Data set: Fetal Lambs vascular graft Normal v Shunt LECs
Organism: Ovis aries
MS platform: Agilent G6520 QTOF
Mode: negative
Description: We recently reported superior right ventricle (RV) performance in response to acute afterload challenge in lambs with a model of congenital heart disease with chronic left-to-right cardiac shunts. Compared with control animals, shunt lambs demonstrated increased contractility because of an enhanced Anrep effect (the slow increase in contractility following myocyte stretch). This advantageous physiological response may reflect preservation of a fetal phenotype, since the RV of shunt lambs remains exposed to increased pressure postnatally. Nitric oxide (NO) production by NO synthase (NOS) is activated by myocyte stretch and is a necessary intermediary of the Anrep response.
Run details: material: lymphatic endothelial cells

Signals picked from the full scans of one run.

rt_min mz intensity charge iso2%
28.44 129.110 1.9e3 - -
28.44 116.088 1.0e3 - -
28.44 395.023 4.9e2 - -
28.44 250.176 4.3e2 - -
28.44 269.280 4.1e2 - -
28.45 143.128 2.3e3 - -
28.45 171.160 2.0e3 - -
28.45 199.195 1.9e3 - -
28.45 398.913 1.8e3 - -
28.45 473.900 1.5e3 - -
28.45 335.941 1.3e3 - -
28.45 231.019 8.1e2 - -
28.45 354.904 7.6e2 - -
28.45 416.921 5.4e2 - -
28.45 122.986 4.6e2 - -
28.49 173.980 1.5e3 - -
28.49 272.921 1.1e3 - -
28.49 338.940 9.1e2 - -
28.49 144.086 5.6e2 - -
28.50 281.017 8.3e2 - -
28.50 253.058 4.7e2 - -
28.52 177.069 1.1e3 - -
28.52 156.972 9.2e2 - -
28.52 477.906 4.2e2 - -
28.54 412.881 1.8e3 - -
28.54 398.918 1.7e3 - -
28.54 116.090 1.1e3 - -
28.54 433.352 8.1e2 - -
28.54 458.888 7.3e2 - -
28.57 476.899 1.7e3 - -
28.57 208.964 1.1e3 - -
28.57 196.930 5.6e2 - -
28.57 268.192 5.5e2 - -
28.60 199.198 1.6e3 - -
28.60 174.981 1.4e3 - -
28.60 440.926 4.1e2 - -
28.62 395.920 1.8e3 - -
28.62 311.209 1.4e3 - -
28.62 155.970 1.3e3 - -
28.62 517.155 8.0e2 - -
28.62 455.890 6.9e2 - -
28.62 357.038 5.4e2 - -
28.62 577.889 4.4e2 - -
28.64 337.942 1.4e3 - -
28.64 331.025 8.6e2 - -
28.64 210.954 7.5e2 - -
28.64 214.943 6.1e2 - -
28.64 115.057 5.2e2 - -
28.64 129.075 4.3e2 - -
28.65 456.893 2.3e3 - -
28.65 274.917 9.7e2 - -
28.65 152.056 6.8e2 - -
28.65 578.889 6.2e2 - -
28.67 325.222 8.6e2 - -
28.67 209.097 4.7e2 - -
28.69 176.070 1.8e3 - -
28.69 439.168 9.7e2 - -
28.69 284.309 6.6e2 - -
28.69 275.145 5.4e2 - -
28.69 98.967 4.1e2 - -
28.70 171.164 2.2e3 - -
28.70 473.905 1.6e3 - -
28.70 116.980 1.2e3 - -
28.70 193.080 7.2e2 - -
28.72 199.190 1.9e3 - -
28.72 458.873 7.9e2 - -
28.72 518.900 5.5e2 - -
28.72 122.981 4.4e2 - -
28.74 352.890 2.0e3 - -
28.74 536.854 1.1e3 - -
28.74 208.093 1.1e3 - -
28.77 208.957 9.6e2 - -
28.77 457.868 8.8e2 - -
28.77 233.948 8.5e2 - -
28.79 258.948 2.3e3 - -
28.79 412.864 1.5e3 - -
28.79 115.090 1.5e3 - -
28.79 552.870 1.0e3 - -
28.79 284.296 9.4e2 - -
28.79 233.072 9.4e2 - -
28.79 594.828 8.3e2 - -
28.80 59.020 6.3e2 - -
28.80 117.010 4.6e2 - -
28.82 173.974 1.5e3 - -
28.82 185.172 8.0e2 - -
28.84 397.903 2.2e3 - -
28.84 430.869 8.9e2 - -
28.84 234.942 8.1e2 - -
28.84 129.069 5.9e2 - -
28.84 210.948 5.7e2 - -
28.87 116.089 1.2e3 - -
28.87 98.963 7.7e2 - -
28.87 165.040 6.2e2 - -
28.87 495.009 4.8e2 - -
28.89 116.974 1.3e3 - -
28.89 214.935 4.7e2 - -
28.90 176.066 2.3e3 - -
28.90 156.966 9.7e2 - -
28.90 250.001 8.1e2 - -
28.90 176.951 7.4e2 - -
28.90 395.012 4.9e2 - -
28.92 335.939 1.2e3 - -
28.92 250.167 4.1e2 - -
28.95 194.927 1.6e3 - -
28.95 59.020 6.2e2 - -
28.97 193.077 7.2e2 - -
28.97 135.985 6.9e2 - -
28.97 165.045 5.3e2 - -
28.97 137.954 4.9e2 - -
29.02 208.099 1.0e3 - -
29.02 293.923 8.1e2 - -
29.02 174.080 5.0e2 - -
29.04 269.272 4.5e2 - -
29.05 171.162 2.3e3 - -
29.07 156.969 1.0e3 - -
29.07 152.055 7.9e2 - -
29.07 115.054 6.3e2 - -
29.10 143.129 2.0e3 - -
29.10 268.193 4.6e2 - -
29.14 115.092 2.1e3 - -
29.15 310.941 1.2e3 - -
29.15 293.925 7.6e2 - -
29.17 208.961 1.1e3 - -
29.17 231.015 6.9e2 - -
29.17 181.013 5.2e2 - -
29.17 433.345 4.6e2 - -
29.22 370.913 1.1e3 - -
29.22 439.166 9.4e2 - -
29.22 158.147 9.0e2 - -
29.25 152.052 5.7e2 - -
29.27 288.943 9.6e2 - -
29.27 267.182 7.0e2 - -
29.27 193.079 6.7e2 - -
29.27 318.922 5.3e2 - -
29.27 350.899 5.2e2 - -
29.29 258.953 2.0e3 - -
29.29 199.196 1.8e3 - -
29.29 194.954 1.4e3 - -
29.29 257.957 7.8e2 - -
29.29 174.082 5.8e2 - -
29.29 134.992 4.5e2 - -
29.29 445.021 4.3e2 - -
29.30 456.879 2.1e3 - -
29.30 475.890 1.9e3 - -
29.30 155.967 1.1e3 - -
29.30 288.939 8.3e2 - -
29.30 357.037 6.3e2 - -
29.30 695.024 5.6e2 - -
29.30 214.938 5.5e2 - -
29.30 458.883 5.1e2 - -
29.32 398.909 1.7e3 - -
29.32 414.918 1.2e3 - -
29.32 413.886 5.8e2 - -
29.34 256.266 1.6e3 - -
29.34 535.861 1.3e3 - -
29.34 552.874 8.8e2 - -
29.34 294.923 6.7e2 - -
29.34 578.869 6.6e2 - -
29.34 388.857 5.6e2 - -
29.34 250.173 5.4e2 - -
29.35 231.009 6.9e2 - -
29.35 247.085 6.1e2 - -
29.37 476.886 1.2e3 - -
29.39 258.949 1.9e3 - -
29.39 135.989 9.9e2 - -
29.39 257.951 8.6e2 - -
29.40 116.978 1.3e3 - -
29.40 235.207 1.3e3 - -
29.40 274.905 7.0e2 - -
29.40 268.186 6.4e2 - -
29.40 192.090 4.4e2 - -
29.42 457.884 1.1e3 - -
29.42 297.187 8.1e2 - -
29.44 121.045 1.4e3 - -
29.44 473.896 1.1e3 - -
29.44 156.966 9.5e2 - -
29.44 213.209 6.0e2 - -
29.44 458.878 5.4e2 - -
29.44 209.096 5.4e2 - -
29.44 350.896 5.1e2 - -
29.44 214.940 5.0e2 - -
29.44 431.019 4.9e2 - -
29.47 176.068 2.2e3 - -
29.47 475.897 1.7e3 - -
29.47 398.910 1.4e3 - -
29.47 476.896 1.2e3 - -
29.47 116.088 9.4e2 - -
29.47 115.055 6.5e2 - -
29.47 490.854 5.4e2 - -
29.47 455.889 4.8e2 - -
29.47 228.233 4.5e2 - -
29.49 241.245 1.2e3 - -
29.49 293.213 1.1e3 - -
29.49 152.055 7.4e2 - -
29.49 395.014 6.6e2 - -
29.50 208.094 1.2e3 - -
29.50 335.943 1.1e3 - -
29.50 185.176 9.4e2 - -
29.50 234.951 8.6e2 - -
29.50 552.879 7.7e2 - -
